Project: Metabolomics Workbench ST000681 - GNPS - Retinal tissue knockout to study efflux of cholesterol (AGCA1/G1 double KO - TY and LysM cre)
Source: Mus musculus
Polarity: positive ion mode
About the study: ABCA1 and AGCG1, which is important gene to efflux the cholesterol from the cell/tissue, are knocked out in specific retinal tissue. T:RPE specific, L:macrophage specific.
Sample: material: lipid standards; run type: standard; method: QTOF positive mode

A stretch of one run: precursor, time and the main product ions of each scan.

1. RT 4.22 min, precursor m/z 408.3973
149.023 999
391.284 502
167.033 181
279.159 104
195.122 32

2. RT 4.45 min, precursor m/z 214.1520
214.155 999
197.128 846
155.081 462
127.087 374
190.997 279
172.986 176
149.970 147
172.103 102
113.036 98
131.080 87

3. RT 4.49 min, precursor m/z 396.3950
338.340 999
59.063 336
321.314 121
396.394 106
303.304 71
101.060 52
338.219 36
379.232 32

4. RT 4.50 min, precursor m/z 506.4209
396.259 999
338.343 570
396.394 356
88.114 147
351.237 140
379.234 128
396.298 126
321.320 63
303.300 52
489.310 34

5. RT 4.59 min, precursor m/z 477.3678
477.365 999
59.063 447
442.322 55
460.282 45
301.139 30
436.310 30
149.022 26
460.302 23
387.233 18
391.282 17

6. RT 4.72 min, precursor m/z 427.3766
410.283 999
409.371 116
101.059 109
409.276 99
59.062 91
427.374 91
149.021 91
159.101 89
203.131 84
341.139 81

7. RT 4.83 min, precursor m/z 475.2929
475.290 999
363.174 138
419.235 78
307.111 69
251.046 45
429.284 43
59.062 21
393.297 20
385.206 15
362.182 13

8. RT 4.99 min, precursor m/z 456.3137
456.314 999
415.276 363
127.074 139
439.300 116
379.272 84
414.261 82
313.208 63
131.070 62
309.225 61
175.131 49

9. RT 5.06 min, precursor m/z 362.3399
352.357 999
362.339 372
352.238 233
327.251 58
309.241 53
345.258 35

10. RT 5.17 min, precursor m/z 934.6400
934.637 999
749.425 194
693.360 117
527.299 88
637.299 74
731.411 69
410.276 67
805.488 61
581.236 52
471.237 46

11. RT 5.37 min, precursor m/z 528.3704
528.375 999
366.261 598
424.292 431
511.348 213
366.368 165
239.148 136
424.333 104
175.131 97
203.130 80
407.339 69

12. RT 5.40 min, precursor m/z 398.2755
398.275 999
59.062 400
381.249 197
175.132 97
233.174 95
381.284 82
131.069 67
189.111 62
59.051 56
381.368 51

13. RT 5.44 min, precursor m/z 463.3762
463.375 999
165.091 681
338.341 238
193.086 234
211.097 160
301.140 126
360.025 83
59.062 83
430.088 74
446.115 62

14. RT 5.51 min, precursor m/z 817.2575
817.252 999
776.226 997
371.101 281
355.069 252
445.119 160
429.086 148
59.063 137
741.196 136
359.028 131
503.106 121

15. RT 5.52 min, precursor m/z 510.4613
59.063 999
149.023 899
510.462 883
447.296 398
447.328 191
447.263 175
447.352 102
289.182 88
447.372 81
469.337 75

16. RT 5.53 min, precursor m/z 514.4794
510.464 999
510.358 247
88.113 202
149.020 167
514.474 130
510.327 126
469.335 118
447.285 110
447.342 110
125.028 81

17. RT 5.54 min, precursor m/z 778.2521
301.141 999
579.294 135
371.104 85
373.098 83
355.069 70
579.535 70
357.069 65
743.189 57
431.091 52
447.123 50

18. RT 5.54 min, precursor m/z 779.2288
301.139 999
779.236 565
373.101 347
371.100 329
355.069 278
357.070 263
447.120 230
372.103 199
299.063 195
356.070 185

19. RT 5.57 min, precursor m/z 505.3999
452.408 999
182.117 594
59.063 164
239.148 87
182.162 77
452.347 52
435.329 50
452.305 42
452.267 32

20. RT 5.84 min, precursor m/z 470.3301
470.332 999
366.264 840
382.278 820
382.242 409
453.310 368
175.132 205
365.221 162
231.157 130
59.051 109
347.241 104

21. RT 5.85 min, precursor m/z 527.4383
484.346 999
470.331 909
366.263 347
467.322 338
484.301 310
453.300 264
527.433 220
59.062 185
382.282 120
382.247 109

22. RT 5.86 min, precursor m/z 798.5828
391.283 999
484.345 469
149.023 343
470.327 339
467.318 168
527.450 148
366.261 131
527.387 130
453.299 122
279.160 106

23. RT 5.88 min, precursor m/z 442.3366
396.264 999
425.316 804
59.051 304
380.269 300
175.131 238
251.045 211
117.092 196
379.226 184
407.251 182
149.020 170

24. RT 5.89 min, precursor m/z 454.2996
449.339 999
413.267 486
454.297 370
396.259 194
425.314 171
442.347 114
101.060 68
442.291 62
175.132 55
442.323 52

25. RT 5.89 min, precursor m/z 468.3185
449.340 999
413.269 882
454.299 651
425.311 306
442.339 267
380.267 218
454.262 156
396.264 134
175.130 101
451.360 95

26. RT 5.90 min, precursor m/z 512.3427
449.339 999
413.266 815
512.339 522
454.298 457
468.303 378
468.351 275
425.309 214
442.337 203
396.257 169
283.173 127

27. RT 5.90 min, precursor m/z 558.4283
558.434 999
512.341 257
449.342 197
256.262 166
413.266 164
454.306 110
327.201 79
512.409 67
468.311 63
541.396 63

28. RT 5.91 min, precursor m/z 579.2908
301.140 999
558.428 824
579.296 132
512.340 103
256.261 81
413.268 44
449.332 39
541.398 33
454.301 31

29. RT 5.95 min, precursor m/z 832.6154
832.613 999
184.073 178
235.169 114
179.107 15
814.589 10
562.367 7
547.344 6
815.479 6

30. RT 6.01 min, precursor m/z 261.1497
163.077 999
239.135 485
239.151 351
197.109 245
221.117 207
193.148 194
239.087 162
127.048 157
197.137 147
98.978 139

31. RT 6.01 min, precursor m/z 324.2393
115.073 999
59.052 493
289.198 433
221.115 362
261.122 340
307.175 338
324.237 319
87.043 307
239.145 303
175.130 293

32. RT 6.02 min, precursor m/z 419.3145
413.265 999
149.022 144
391.282 108
301.138 67
419.318 31

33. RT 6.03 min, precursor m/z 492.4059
413.268 999
478.385 910
102.128 422
391.284 142
475.305 116
419.236 98
363.169 63
478.335 62
301.141 41
419.319 39

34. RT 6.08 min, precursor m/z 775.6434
717.589 999
184.073 216
775.643 154
739.573 57
680.500 40

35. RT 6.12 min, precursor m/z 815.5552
815.559 999
755.546 582
696.472 150
718.595 60
458.234 35
756.486 25
517.307 24

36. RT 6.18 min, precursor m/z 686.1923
391.285 999
279.159 399
149.023 361
355.070 351
371.102 265
299.062 171
429.088 105
205.085 97
223.063 96
167.034 95

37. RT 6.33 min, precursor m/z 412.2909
412.293 999
366.258 819
382.243 572
382.276 563
395.269 558
337.212 437
59.053 430
87.045 326
279.098 280
203.127 238

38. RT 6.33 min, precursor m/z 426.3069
395.268 999
426.302 963
412.294 908
366.263 702
382.274 565
337.217 539
101.062 417
409.271 362
233.176 339
175.132 292

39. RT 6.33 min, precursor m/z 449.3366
59.063 999
449.342 337
412.291 173
426.298 162
395.267 108
409.275 84
366.260 68
382.289 61
337.214 56
221.137 46

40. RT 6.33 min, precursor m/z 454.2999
449.340 999
454.296 529
395.266 496
413.267 450
412.289 340
409.284 318
426.314 195
382.283 160
382.242 154
426.344 109

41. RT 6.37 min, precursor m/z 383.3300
383.330 999
149.024 728
301.144 503
279.172 269
205.086 168
327.288 166
310.231 160
327.072 142
327.177 117
327.087 115

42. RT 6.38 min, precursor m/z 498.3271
442.336 999
391.285 879
149.023 801
425.311 791
498.332 451
410.275 292
175.134 240
279.159 219
233.174 175
327.285 124

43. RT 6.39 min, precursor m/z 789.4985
789.488 999
596.491 223
442.340 130
391.286 127
425.310 124
309.168 109
498.330 82
207.102 78
579.462 77
561.449 73

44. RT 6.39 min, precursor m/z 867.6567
809.594 999
789.496 987
867.654 148
498.328 108
425.307 92
59.063 60
391.278 60
596.481 53
442.334 46
210.978 44

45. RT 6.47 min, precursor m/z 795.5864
579.532 999
778.557 189
795.584 121

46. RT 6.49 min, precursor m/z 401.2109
301.140 999
331.210 523
366.259 374
401.213 247
279.098 120
366.220 71
314.150 56
366.146 55
88.112 55
59.065 51

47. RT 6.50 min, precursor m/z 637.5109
478.388 999
301.144 449
440.279 221
440.334 168
440.305 130
366.252 106
331.209 99
366.275 88
59.063 80
331.201 53

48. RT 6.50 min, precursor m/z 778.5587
579.533 999
478.387 106
694.538 102
440.284 36
301.140 35
778.557 33

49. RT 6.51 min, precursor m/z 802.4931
579.532 999
800.542 544
222.013 118
802.501 99
694.545 89
478.386 61
778.573 43
715.455 41
532.242 40
778.549 38

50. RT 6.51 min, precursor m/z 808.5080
579.529 999
808.508 541
800.544 527
802.510 223
715.465 129
721.468 120
222.012 99
532.239 68
463.219 64
802.559 56

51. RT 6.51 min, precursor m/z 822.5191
808.507 999
579.533 944
800.543 562
721.480 374
802.497 307
715.459 166
822.518 143
694.535 86
532.240 78
463.215 76

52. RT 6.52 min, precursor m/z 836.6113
579.535 999
808.510 999
822.517 471
800.548 469
721.477 302
715.461 141
694.546 106
802.528 102
721.447 101
778.571 92

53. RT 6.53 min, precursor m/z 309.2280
149.023 999
273.166 908
251.187 211
59.051 71
191.063 66
256.264 58
59.062 44
117.092 32

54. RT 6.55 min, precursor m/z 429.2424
412.284 999
367.268 962
395.265 941
429.238 921
149.022 552
384.333 513
380.249 362
380.279 302
384.284 269
337.218 204

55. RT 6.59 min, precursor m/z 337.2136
59.063 999
151.029 240
150.027 185
149.023 134
337.210 96
281.164 52
235.168 45
207.090 43

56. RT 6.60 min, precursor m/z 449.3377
149.023 999
59.063 723
449.338 362
391.285 261
167.034 77
279.159 69

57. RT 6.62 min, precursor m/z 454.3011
413.266 999
454.300 748
382.278 442
382.247 437
365.241 142
101.061 103
231.154 80
203.124 78
337.222 77
301.143 60

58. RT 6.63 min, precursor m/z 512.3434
413.267 999
454.298 542
512.343 312
382.248 261
382.287 107
327.202 87
454.341 57
454.254 56
301.147 46
231.161 39

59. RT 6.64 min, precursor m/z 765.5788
580.538 999
579.533 160
413.264 95
301.141 53

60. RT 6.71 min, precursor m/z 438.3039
301.141 999
352.359 237
436.454 110
352.232 80
354.378 72
436.357 58
149.025 49
239.147 39
436.266 34
352.269 33

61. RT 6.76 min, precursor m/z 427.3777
335.126 999
324.325 433
324.238 285
335.219 270
410.281 270
307.212 241
289.204 229
203.127 225
324.205 120
101.060 81

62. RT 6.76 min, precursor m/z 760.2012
760.203 999
371.101 714
355.072 455
427.306 259
335.124 191
427.269 160
410.285 151
299.064 140
184.074 119
223.064 115

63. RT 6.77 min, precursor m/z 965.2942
965.295 999
760.200 868
371.101 550
760.589 408
355.069 378
760.459 117
299.060 114
427.309 109
59.062 101
429.087 97

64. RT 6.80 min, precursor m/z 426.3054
426.306 999
409.279 601
149.023 597
313.154 377
235.169 329
205.086 204
101.060 160
217.143 124
175.132 69
179.105 50

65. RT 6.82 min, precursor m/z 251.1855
149.022 999
59.051 837
251.188 521
177.053 272
121.029 204
149.061 174
59.066 134
57.034 122
175.128 94
233.184 65

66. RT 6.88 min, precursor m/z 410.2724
366.260 999
410.276 676
371.205 527
132.138 314
366.219 191
279.087 145
315.180 144
115.077 110
371.321 109
366.358 103

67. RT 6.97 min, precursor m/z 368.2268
337.213 999
149.022 936
351.236 761
88.114 584
101.060 373
89.115 253
59.051 88
279.100 84
217.141 84
87.044 82

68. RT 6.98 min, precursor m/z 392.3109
149.023 999
150.026 485
167.033 157
168.037 76
280.162 65
351.237 48
368.262 46
279.159 35
71.086 34

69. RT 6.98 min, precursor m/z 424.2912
149.022 999
392.289 472
150.026 452
424.287 172
167.033 109
280.161 88
168.036 62
239.147 58
279.157 43
351.237 31

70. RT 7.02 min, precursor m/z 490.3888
484.340 999
470.332 624
453.304 384
352.354 322
467.320 257
359.204 210
273.161 135
484.464 120
352.241 99
335.130 96

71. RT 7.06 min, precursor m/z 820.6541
762.599 999
784.583 276
820.654 239
184.073 122
725.511 88
601.517 63
579.532 32

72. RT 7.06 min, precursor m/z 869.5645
762.601 999
820.650 160
184.073 117
784.578 38

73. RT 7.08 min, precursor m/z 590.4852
590.493 999
264.269 817
516.514 519
588.609 36

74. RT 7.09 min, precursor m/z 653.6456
639.640 999
590.491 755
264.270 595
534.523 504
552.533 325
516.519 289
653.652 211
102.130 165
282.277 43

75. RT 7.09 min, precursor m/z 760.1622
639.638 999
590.490 758
534.522 740
264.269 535
552.536 389
516.515 318
653.665 153
653.639 90
282.282 34
252.267 33

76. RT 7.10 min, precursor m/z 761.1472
639.638 999
590.490 649
534.524 555
264.268 332
516.511 295
653.658 282
552.537 270
574.514 57
184.079 48
656.516 30

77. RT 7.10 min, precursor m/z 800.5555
800.556 999
741.482 154
639.638 127
590.490 95
534.524 91
552.538 47
162.955 39
516.511 37
653.647 30
264.269 25

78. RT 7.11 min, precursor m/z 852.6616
574.516 999
800.556 301
852.668 288
301.142 71
741.482 57

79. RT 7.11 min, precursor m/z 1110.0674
1110.070 999
558.543 574
574.518 229
852.665 72
800.551 34
557.542 19

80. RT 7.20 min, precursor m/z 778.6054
579.533 999
778.605 656
720.549 259

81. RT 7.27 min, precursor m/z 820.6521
758.508 999
762.596 775
820.655 220
760.511 126
184.073 112
715.467 89

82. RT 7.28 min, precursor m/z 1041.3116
762.603 999
758.507 479
820.653 267
760.511 216
1041.323 194
820.521 151
184.073 58

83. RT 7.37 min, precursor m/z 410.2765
410.275 999
352.359 610
352.237 370
132.138 205
149.023 59
150.026 46
352.198 45
352.286 41
175.132 41
393.283 39

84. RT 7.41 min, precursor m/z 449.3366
413.268 999
59.063 516
449.339 195
391.284 133
149.024 109
301.144 75

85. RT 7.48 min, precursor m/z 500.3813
500.379 999
440.298 954
331.208 507
483.349 461
396.257 293
175.130 215
335.123 150
59.051 132
233.176 107
231.161 60

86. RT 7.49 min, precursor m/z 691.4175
413.264 999
301.140 375
691.418 226
534.522 202
264.267 152
500.378 142
552.634 126
483.352 73
440.315 39

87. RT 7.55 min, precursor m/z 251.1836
59.052 999
149.023 989
251.184 909
59.059 481
117.090 474
177.056 389
121.028 321
177.048 194
149.059 59
57.074 37

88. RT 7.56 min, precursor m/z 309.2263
149.023 999
151.028 652
150.027 437
207.090 81
281.161 48
309.228 43
205.084 33

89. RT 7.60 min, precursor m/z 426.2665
149.021 999
101.061 270
409.274 186
261.130 174
409.290 157
87.043 109
181.974 100
217.146 80
159.101 78
261.111 57

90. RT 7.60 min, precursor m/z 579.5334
579.534 999
301.141 509
426.307 138
409.282 71
149.025 60
300.191 23

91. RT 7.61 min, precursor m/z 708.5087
579.531 999
701.409 662
699.496 639
301.140 291
708.508 284
601.519 134
701.501 86
663.448 66
601.497 48
426.298 38

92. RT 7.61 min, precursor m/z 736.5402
736.539 999
579.532 456
701.410 370
699.493 335
708.508 227
74.098 122
301.143 107
601.513 88
701.494 60
663.467 47

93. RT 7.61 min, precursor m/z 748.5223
736.541 999
579.530 257
701.410 205
699.490 198
708.511 172
748.522 94
663.449 60
301.141 50
601.516 50
607.392 36

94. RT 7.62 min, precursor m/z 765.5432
751.561 999
580.536 105
102.128 58
736.545 38

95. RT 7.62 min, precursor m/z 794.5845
791.633 999
790.632 688
184.073 215
794.577 194
132.139 174
751.557 114
765.577 91

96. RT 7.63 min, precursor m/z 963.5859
791.633 999
790.632 682
685.429 451
963.580 362
794.582 233
751.559 103
132.138 89
765.567 82
184.073 60
791.539 34

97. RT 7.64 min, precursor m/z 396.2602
367.269 999
384.333 589
396.262 489
384.304 295
175.136 226
101.058 157
302.147 115
233.177 81
59.061 67
379.230 64

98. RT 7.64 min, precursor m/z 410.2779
367.266 999
396.259 568
384.328 468
384.299 273
132.136 202
302.140 126
175.135 121
275.169 68
115.074 67
101.062 67

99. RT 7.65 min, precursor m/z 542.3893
367.272 999
500.376 936
525.356 642
424.291 609
384.331 572
410.280 564
483.345 530
396.250 347
500.403 331
233.175 322

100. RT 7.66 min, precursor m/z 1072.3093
750.553 999
1072.297 542
812.605 366
579.532 183
371.097 83
355.066 68
445.119 59
1037.265 51
429.085 45
